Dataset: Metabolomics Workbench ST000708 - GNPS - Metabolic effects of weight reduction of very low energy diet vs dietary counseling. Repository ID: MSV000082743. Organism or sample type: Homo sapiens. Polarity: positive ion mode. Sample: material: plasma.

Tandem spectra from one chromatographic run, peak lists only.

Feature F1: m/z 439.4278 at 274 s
strong (>30%): 102.0912 102.1277 338.3499 376.2909
medium (5-30%): 100.1129 338.3329 394.2920 422.3491
weak (<5%): 398.2888 398.3226

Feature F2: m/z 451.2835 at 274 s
strong (>30%): 391.2617 451.2872
medium (5-30%): 59.0629 389.2387 389.2658
weak (<5%): 114.0898 387.2332 391.0114

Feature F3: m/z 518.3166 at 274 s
strong (>30%): 360.3232 458.2943 518.3105
medium (5-30%): 180.9796 180.9946
weak (<5%): 432.0619

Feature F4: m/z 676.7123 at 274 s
strong (>30%): 338.3418 339.3454
medium (5-30%): 303.3026 321.3162 322.3212 616.1727 617.1838
weak (<5%): 304.3068

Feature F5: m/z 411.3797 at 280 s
strong (>30%): 88.1120 109.1024 151.0264 351.2634 411.3799
medium (5-30%): 67.0528 150.0280 310.1753 393.3668 393.3783

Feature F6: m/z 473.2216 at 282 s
strong (>30%): 417.1587 473.2208
medium (5-30%): 147.0206 361.0951
weak (<5%): 147.1170 165.0326 210.9905 229.0016 305.0337 361.1950

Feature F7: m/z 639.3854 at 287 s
strong (>30%): 566.2514 622.3135
medium (5-30%): 336.1812 453.1230 454.1277 509.1857 510.1892 565.2486
weak (<5%): 223.0519 335.1780

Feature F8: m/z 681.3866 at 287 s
strong (>30%): 621.3082
medium (5-30%): 335.1767 453.1224 509.1846 565.2468
weak (<5%): 223.0509 271.2041 279.1137

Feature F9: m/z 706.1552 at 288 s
strong (>30%): 357.0641 373.1142 433.0917 447.1158 449.1102 621.3152 646.3260
medium (5-30%): 225.0671 284.0507 645.3379

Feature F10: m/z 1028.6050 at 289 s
strong (>30%): 621.3113 638.3394
medium (5-30%): 509.1866 565.2455 1028.6139

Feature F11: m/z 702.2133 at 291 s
strong (>30%): 355.0703 371.1015 429.0894 445.1207 702.2151
medium (5-30%): 223.0633 266.9985 281.0509 341.0179 667.1780

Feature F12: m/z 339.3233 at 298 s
strong (>30%): 98.9782 102.1258 114.9615 127.0863 158.9965 171.0216 219.0162 227.0815 297.1612 322.3439

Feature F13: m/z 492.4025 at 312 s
strong (>30%): 102.1283 475.2971 492.4016
medium (5-30%): 149.0238 251.0485 307.1076 363.1713 419.2325
weak (<5%): 60.0834 391.2768

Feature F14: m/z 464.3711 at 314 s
strong (>30%): 74.0973 343.0120 447.1097 447.1330 464.3720
medium (5-30%): 149.0224 207.0381 429.0833 431.0699 431.0978

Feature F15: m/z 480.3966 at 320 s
strong (>30%): 88.1138 89.1169 480.3939
medium (5-30%): 90.1165 349.0855
weak (<5%): 139.0752

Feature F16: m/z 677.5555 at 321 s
strong (>30%): 184.0721 677.5540
medium (5-30%): 617.1632 617.1876

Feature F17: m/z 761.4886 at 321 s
strong (>30%): 219.1743 576.5111 688.3917 761.4914
medium (5-30%): 632.3269 744.4641
weak (<5%): 163.1153 179.1078 575.5096 576.2756

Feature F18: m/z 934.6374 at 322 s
strong (>30%): 934.6404
medium (5-30%): 415.1694 581.2474 637.3036 693.3754 731.4124 749.4260
weak (<5%): 527.3096 805.4695 805.5010

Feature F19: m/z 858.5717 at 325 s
strong (>30%): 858.5670
medium (5-30%): 711.4126 798.4423
weak (<5%): 59.0627 500.2885 673.5222 776.5264 798.4943 798.5367 800.4879

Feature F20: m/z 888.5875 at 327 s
strong (>30%): 888.5828
medium (5-30%): 626.5148 800.5120
weak (<5%): 59.0625 628.5168 800.4661 800.4905 803.5318 828.4780 828.5222

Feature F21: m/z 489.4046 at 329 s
strong (>30%): 489.4068
medium (5-30%): 204.9748 317.1077
weak (<5%): 59.0612 59.0695

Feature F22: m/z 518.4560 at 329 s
strong (>30%): 88.1150 518.4531
medium (5-30%): 167.0703 431.3568
weak (<5%): 458.3073

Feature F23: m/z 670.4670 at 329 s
strong (>30%): 119.0840 533.3843 653.4374 670.4683
medium (5-30%): 267.2619 413.3128 413.3334 515.3677 533.3600 653.4890

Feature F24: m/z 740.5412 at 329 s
strong (>30%): 730.5407 740.5389
medium (5-30%): 88.1137 350.3353 625.5184 730.5601
weak (<5%): 184.0784 304.1284 377.2621

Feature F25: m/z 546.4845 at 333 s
strong (>30%): 100.1112 546.4850
weak (<5%): 83.0863 486.2799

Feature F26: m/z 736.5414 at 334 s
strong (>30%): 736.5492
medium (5-30%): 547.4783 553.4677 595.4737 618.1801 677.4723
weak (<5%): 449.2963 508.3125 564.5054 617.1868

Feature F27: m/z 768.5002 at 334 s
strong (>30%): 768.5054
medium (5-30%): 361.2730 709.4237
weak (<5%): 184.0724 203.1805 310.2763 408.2504 528.2543 583.5152 750.5208

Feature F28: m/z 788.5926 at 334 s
strong (>30%): 730.5355
medium (5-30%): 184.0726 603.5241 788.5903

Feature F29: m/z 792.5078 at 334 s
strong (>30%): 339.2922 385.2727 408.2514 490.2824 603.5320 775.5451
medium (5-30%): 184.0736 579.5507 602.5240 775.5701

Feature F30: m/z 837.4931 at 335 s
strong (>30%): 652.5370 752.5172
medium (5-30%): 569.4521 693.4439
weak (<5%): 547.4639 651.5247 779.5237 793.5094 834.8696

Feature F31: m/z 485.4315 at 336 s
strong (>30%): 59.0626 467.3517

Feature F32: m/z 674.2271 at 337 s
strong (>30%): 614.1778 616.1746
medium (5-30%): 674.2253
weak (<5%): 555.1588 557.1636 638.1752

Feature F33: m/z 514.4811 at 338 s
strong (>30%): 88.1128 413.2676
medium (5-30%): 123.1179 497.4593

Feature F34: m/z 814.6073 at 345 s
strong (>30%): 756.5540 814.6072
medium (5-30%): 184.0718
weak (<5%): 629.5475

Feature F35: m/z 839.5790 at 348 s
strong (>30%): 579.5343 781.5538 839.5764
medium (5-30%): 184.0718 654.5439 780.5566 822.5323 822.5610
weak (<5%): 779.4852 779.5408

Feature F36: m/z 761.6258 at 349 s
strong (>30%): 703.5746
medium (5-30%): 184.0722 761.6169
weak (<5%): 744.5647 756.5393

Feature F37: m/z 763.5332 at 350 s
strong (>30%): 578.5183 616.1753 763.5430
medium (5-30%): 184.0729 577.5317 705.5818
weak (<5%): 542.4874 704.4901 725.5313 733.5376

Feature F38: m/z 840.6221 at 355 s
strong (>30%): 782.5673 840.6132
medium (5-30%): 184.0724 655.5520

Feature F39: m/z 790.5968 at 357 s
strong (>30%): 605.5404 732.5515
medium (5-30%): 184.0734 603.5356 604.5389

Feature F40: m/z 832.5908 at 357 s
strong (>30%): 832.5994
medium (5-30%): 184.0731 745.4794
weak (<5%): 548.2460 562.3547 628.5314 733.5681 788.5190 829.9249 829.9681

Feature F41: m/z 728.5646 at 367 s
strong (>30%): 184.0734 717.5928 728.5585
medium (5-30%): 556.4937 680.4900 680.5103
weak (<5%): 502.3340 516.5120 587.5089 718.5881

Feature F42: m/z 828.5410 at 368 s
strong (>30%): 627.5250 628.5402 629.5425 645.4632 770.5735 811.5507
medium (5-30%): 184.0747 342.3094 741.5534 811.5941

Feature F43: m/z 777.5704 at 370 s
strong (>30%): 478.3298 502.3262 575.5026 649.4236 758.5676
medium (5-30%): 503.3375 592.5217 637.4253 664.2733 737.4543

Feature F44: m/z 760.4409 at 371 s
strong (>30%): 184.0723 185.0753
medium (5-30%): 124.9993 186.0766 758.1525
weak (<5%): 86.0974

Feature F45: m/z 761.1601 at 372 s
strong (>30%): 184.0728 185.0756
medium (5-30%): 186.0769
weak (<5%): 124.9994 187.0796 759.1539

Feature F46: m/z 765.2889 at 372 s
strong (>30%): 580.5369
medium (5-30%): 579.5354 624.5072

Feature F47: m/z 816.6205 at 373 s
strong (>30%): 758.5704
medium (5-30%): 184.0726 631.5563

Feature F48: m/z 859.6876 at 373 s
strong (>30%): 758.5695
medium (5-30%): 184.0733 759.5740 760.5790

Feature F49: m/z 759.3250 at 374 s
strong (>30%): 184.0726 185.0751
medium (5-30%): 124.9995 757.1518
weak (<5%): 86.0977 496.3395 497.3406

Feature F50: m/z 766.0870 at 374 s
strong (>30%): 580.5394 581.5419
medium (5-30%): 184.0735 579.5349 625.5142
weak (<5%): 624.5102 759.5677

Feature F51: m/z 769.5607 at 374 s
strong (>30%): 758.5698
medium (5-30%): 184.0729 597.4839 721.4781 759.5754
weak (<5%): 502.3304 575.5123 598.4914

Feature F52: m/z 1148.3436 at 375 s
strong (>30%): 758.5701 780.5552 1148.3378
medium (5-30%): 184.0722 721.4719 759.5731 781.5560
weak (<5%): 502.3340 597.4943 808.6034

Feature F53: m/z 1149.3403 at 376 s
strong (>30%): 758.5597 759.5728 780.5522 781.5576 1149.3444
medium (5-30%): 184.0727 599.4924 722.4664 760.5610 782.5532

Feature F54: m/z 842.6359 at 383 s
strong (>30%): 784.5850
medium (5-30%): 184.0726 657.5718
weak (<5%): 655.5648 656.5700

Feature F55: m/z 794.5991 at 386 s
strong (>30%): 605.5497
medium (5-30%): 611.4982 653.5381 735.4936 777.5635
weak (<5%): 146.9825 184.0746 589.5191 609.5710

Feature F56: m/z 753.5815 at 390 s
strong (>30%): 742.5747 753.5807
medium (5-30%): 184.0728 570.5213 580.5388 694.5155 705.4839 743.5848
weak (<5%): 502.3322 742.6370

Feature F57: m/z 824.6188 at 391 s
strong (>30%): 766.5723
medium (5-30%): 184.0723 641.4206
weak (<5%): 544.3444 764.5465

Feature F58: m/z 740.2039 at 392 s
strong (>30%): 184.0722 599.5045 625.5105
medium (5-30%): 313.2765 599.5284 681.5121
weak (<5%): 599.4835

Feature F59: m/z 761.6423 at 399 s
strong (>30%): 184.0730 185.0757
medium (5-30%): 124.9998 759.1624
weak (<5%): 86.0974 497.3426

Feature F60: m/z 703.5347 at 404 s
strong (>30%): 703.5403
medium (5-30%): 337.2668 338.2790 339.2829 340.2899 364.2622 365.2609 366.2703 367.2671 562.5295
